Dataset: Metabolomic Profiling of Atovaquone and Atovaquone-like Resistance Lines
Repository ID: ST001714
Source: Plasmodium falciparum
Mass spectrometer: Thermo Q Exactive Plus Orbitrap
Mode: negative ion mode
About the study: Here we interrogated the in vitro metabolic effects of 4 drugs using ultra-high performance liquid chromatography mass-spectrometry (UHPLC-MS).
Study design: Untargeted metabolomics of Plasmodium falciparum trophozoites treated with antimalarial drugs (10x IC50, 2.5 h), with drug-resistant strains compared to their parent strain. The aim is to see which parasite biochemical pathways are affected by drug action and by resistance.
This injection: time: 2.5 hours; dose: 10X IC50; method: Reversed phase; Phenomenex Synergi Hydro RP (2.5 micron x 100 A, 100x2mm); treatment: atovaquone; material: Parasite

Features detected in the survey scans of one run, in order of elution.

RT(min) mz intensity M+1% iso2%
6.90 135.030 1.1e5 - -
6.90 117.036 1.1e5 - -
6.90 630.818 9.2e4 - -
6.91 330.870 2.3e5 - -
6.91 624.801 2.2e5 - -
6.91 194.901 2.0e5 - -
6.91 526.824 1.9e5 - -
6.91 307.879 1.2e5 - -
6.91 96.962 9.2e4 - -
6.91 238.913 8.9e4 - -
6.92 178.940 3.4e5 - -
6.92 96.960 3.2e5 - -
6.92 162.931 1.9e5 - -
6.92 194.917 1.7e5 - -
6.93 122.966 2.2e5 - -
6.93 706.813 2.1e5 - -
6.93 96.986 1.8e5 - -
6.93 428.847 1.6e5 - -
6.93 96.954 1.3e5 - -
6.93 247.858 1.0e5 - -
6.93 221.093 8.9e4 - -
6.94 608.836 3.9e5 - -
6.94 197.895 3.9e5 - -
6.94 158.925 3.7e5 - -
6.94 194.975 2.3e5 - -
6.94 96.956 2.1e5 - -
6.94 96.957 1.3e5 - -
6.94 194.981 1.3e5 - -
6.94 215.965 1.0e5 - -
6.94 194.912 9.1e4 - -
6.95 96.960 6.3e5 - -
6.95 194.918 3.4e5 - -
6.95 294.871 2.1e5 - -
6.95 191.020 1.9e5 - -
6.97 88.048 3.9e5 - -
6.97 96.987 2.7e5 - -
6.97 96.949 1.7e5 - -
6.97 443.811 1.1e5 - -
6.97 292.871 9.7e4 - -
6.98 541.024 3.9e5 - -
6.98 96.953 2.7e5 - -
6.98 541.788 1.3e5 25 -
6.98 96.996 1.1e5 - -
6.98 249.097 1.0e5 - -
6.99 117.929 6.9e5 - -
6.99 194.974 3.8e5 - -
6.99 639.001 3.3e5 15 -
7.00 292.976 1.6e5 - -
7.00 96.880 1.2e5 - -
7.00 198.893 1.2e5 - -
7.00 135.030 1.0e5 - -
7.00 737.742 9.4e4 - -
7.00 176.960 8.9e4 - -
7.01 195.051 5.1e5 - -
7.01 496.863 4.2e5 - -
7.01 96.952 3.1e5 - -
7.01 736.978 2.2e5 - -
7.01 194.897 1.4e5 - -
7.01 254.913 1.3e5 - -
7.02 96.986 2.9e5 - -
7.02 194.994 1.4e5 - -
7.02 101.934 1.1e5 - -
7.03 158.925 5.7e5 - -
7.03 96.957 3.2e5 - -
7.03 96.986 3.1e5 - -
7.03 96.954 2.7e5 - -
7.03 194.911 1.2e5 - -
7.04 402.092 1.7e5 - -
7.04 194.981 1.6e5 - -
7.05 96.952 2.9e5 - -
7.05 194.986 1.0e5 - -
7.06 96.987 4.2e5 - -
7.06 96.834 3.7e5 - -
7.06 96.982 3.5e5 - -
7.06 304.115 2.3e5 - -
7.06 176.912 1.6e5 - -
7.06 134.047 1.4e5 - -
7.06 97.060 1.1e5 - -
7.06 495.867 1.1e5 - -
7.06 300.909 9.9e4 - -
7.07 139.980 4.9e5 - -
7.07 194.927 3.8e5 - -
7.07 114.934 3.5e5 - -
7.07 194.975 3.3e5 - -
7.07 115.076 1.3e5 - -
7.08 194.918 6.8e5 - -
7.08 96.977 5.5e5 - -
7.08 96.989 3.3e5 - -
7.08 194.913 1.7e5 - -
7.08 177.940 1.6e5 - -
7.08 176.912 1.5e5 - -
7.09 96.957 4.8e5 - -
7.09 119.035 2.7e5 - -
7.09 154.975 2.5e5 - -
7.09 292.871 2.4e5 - -
7.09 397.890 1.2e5 - -
7.09 194.907 1.1e5 - -
7.09 512.822 8.8e4 - -
7.10 96.981 5.0e5 - -
7.10 531.126 5.0e5 22 -
7.10 96.952 4.3e5 - -
7.10 667.059 3.1e5 27 -
7.10 176.056 3.0e5 - -
7.10 765.036 2.9e5 - -
7.10 96.943 2.2e5 - -
7.10 194.978 2.1e5 - -
7.11 97.974 4.2e5 - -
7.11 398.886 3.8e5 - -
7.11 118.927 2.1e5 - -
7.12 569.082 5.6e5 13 -
7.12 274.033 9.9e4 - -
7.13 139.980 5.8e5 - -
7.13 197.895 2.7e5 - -
7.13 177.940 2.3e5 - -
7.13 588.858 2.1e5 - -
7.13 176.960 1.5e5 - -
7.13 292.878 9.2e4 - -
7.14 220.943 2.5e5 - -
7.14 194.995 2.3e5 - -
7.14 716.006 1.6e5 - -
7.14 187.001 1.2e5 - -
7.14 194.984 1.0e5 - -
7.14 252.952 9.6e4 - -
7.14 537.738 2.3e5 - -
7.14 194.985 1.2e5 - -
7.15 782.808 2.2e5 - -
7.15 194.559 1.8e5 - -
7.15 194.906 1.0e5 - -
7.15 195.333 9.3e4 - -
7.16 132.946 4.3e5 - -
7.16 343.020 3.1e5 - -
7.16 195.335 9.7e4 - -
7.17 96.953 5.2e5 - -
7.17 96.950 2.9e5 - -
7.17 490.881 2.7e5 - -
7.17 119.035 2.4e5 - -
7.17 639.766 1.7e5 - -
7.17 201.017 1.4e5 - -
7.18 96.986 4.1e5 - -
7.18 122.966 3.4e5 - -
7.18 96.949 2.1e5 - -
7.19 96.982 4.2e5 - -
7.20 96.834 3.4e5 - -
7.20 757.920 2.8e5 - -
7.20 96.956 2.2e5 - -
7.20 96.997 2.1e5 - -
7.20 204.124 1.5e5 - -
7.21 194.967 2.5e5 - -
7.21 391.905 1.7e5 - -
7.21 184.985 1.1e5 - -
7.22 139.980 5.6e5 - -
7.22 251.070 9.1e4 - -
7.23 96.990 2.3e5 - -
7.23 195.003 1.1e5 - -
7.24 194.919 5.3e5 - -
7.24 194.975 4.4e5 - -
7.24 722.989 2.2e5 19 -
7.24 292.874 2.0e5 - -
7.24 194.901 1.4e5 - -
7.24 177.940 1.2e5 - -
7.24 176.912 1.1e5 - -
7.25 211.001 5.5e5 - -
7.25 96.953 3.2e5 - -
7.25 194.970 1.8e5 - -
7.26 119.035 2.8e5 - -
7.26 308.978 2.6e5 - -
7.26 625.012 1.2e5 - -
7.26 194.983 1.0e5 - -
7.26 197.002 9.1e4 - -
7.28 319.043 1.3e5 - -
7.31 141.092 2.5e5 - -
7.31 417.020 1.0e5 - -
7.32 172.098 2.0e5 - -
7.32 748.907 1.7e5 - -
7.32 237.061 1.6e5 - -
7.32 100.040 1.0e5 - -
7.33 650.930 5.5e5 8 7
7.34 715.006 1.2e5 - -
7.35 159.103 4.2e5 - -
7.35 617.029 3.0e5 14 -
7.35 216.961 2.6e5 - -
7.35 672.912 1.9e5 - -
7.35 96.963 1.6e5 - -
7.35 115.040 1.4e5 - -
7.35 131.944 1.4e5 - -
7.35 121.031 1.3e5 - -
7.36 254.959 5.6e5 5 -
7.36 574.935 4.2e5 10 -
7.36 172.134 2.7e5 9 -
7.36 249.978 2.4e5 - -
7.36 174.113 2.3e5 - -
7.36 378.981 2.2e5 - -
7.36 330.870 2.0e5 - -
7.36 190.965 1.8e5 - -
7.36 234.135 1.6e5 - -
7.36 428.847 1.5e5 - -
7.36 358.948 1.5e5 - -
7.36 232.119 1.2e5 - -
7.37 476.958 3.0e5 - -
7.37 291.989 2.1e5 - -
